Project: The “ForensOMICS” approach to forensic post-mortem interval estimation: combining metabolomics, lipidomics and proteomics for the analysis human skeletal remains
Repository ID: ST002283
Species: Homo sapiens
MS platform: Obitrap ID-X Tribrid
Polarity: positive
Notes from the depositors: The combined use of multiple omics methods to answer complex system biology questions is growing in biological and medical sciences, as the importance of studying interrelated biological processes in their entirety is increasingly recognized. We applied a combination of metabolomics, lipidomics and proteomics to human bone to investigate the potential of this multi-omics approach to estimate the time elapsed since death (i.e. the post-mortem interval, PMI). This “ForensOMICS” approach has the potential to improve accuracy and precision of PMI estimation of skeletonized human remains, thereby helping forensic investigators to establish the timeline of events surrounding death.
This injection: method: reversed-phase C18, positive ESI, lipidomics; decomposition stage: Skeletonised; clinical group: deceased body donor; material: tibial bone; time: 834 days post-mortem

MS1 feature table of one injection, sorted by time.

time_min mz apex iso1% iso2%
4.27 710.5795 2.4e6 49 10
4.27 776.2326 1.7e6 - -
4.28 738.6107 7.3e6 46 13
4.33 764.6263 7.5e6 52 15
4.33 736.5953 2.9e6 48 -
4.33 719.5686 1.9e6 55 12
4.45 518.4112 1.0e6 35 8
4.56 578.4782 2.0e6 35 -
4.63 368.3534 1.1e6 23 -
4.77 531.3873 1.9e6 30 8
4.77 487.3615 1.8e6 24 -
4.77 443.3354 1.6e6 27 -
4.77 575.4083 1.5e6 51 9
4.77 602.4892 1.3e6 49 -
4.77 473.3456 1.2e6 17 -
4.77 1041.6568 1.1e6 78 30
4.77 517.3719 1.1e6 21 -
4.77 619.4394 1.1e6 51 20
4.80 639.4810 1.5e6 42 -
4.89 738.6105 1.3e6 43 11
4.94 764.6265 1.5e6 55 -
5.13 752.6257 3.4e6 49 15
5.13 724.5953 1.2e6 52 11
5.13 707.5687 1.1e6 44 16
5.19 750.6109 2.8e6 50 -
5.19 733.5848 1.6e6 48 -
5.20 778.6422 6.8e6 51 13
5.23 879.2834 1.2e6 85 53
5.24 850.2513 1.7e6 80 64
5.24 878.2824 1.3e6 - -
5.27 675.5443 2.7e6 43 10
5.33 800.0598 1.0e6 - -
5.37 767.6450 2.9e6 25 -
5.37 721.5847 2.1e6 - -
5.37 739.6143 1.1e6 - -
5.40 792.6578 1.2e7 49 14
5.40 766.6413 5.8e6 - -
5.40 764.6266 5.0e6 50 -
5.40 701.5601 3.0e6 34 8
5.40 747.6006 2.7e6 51 14
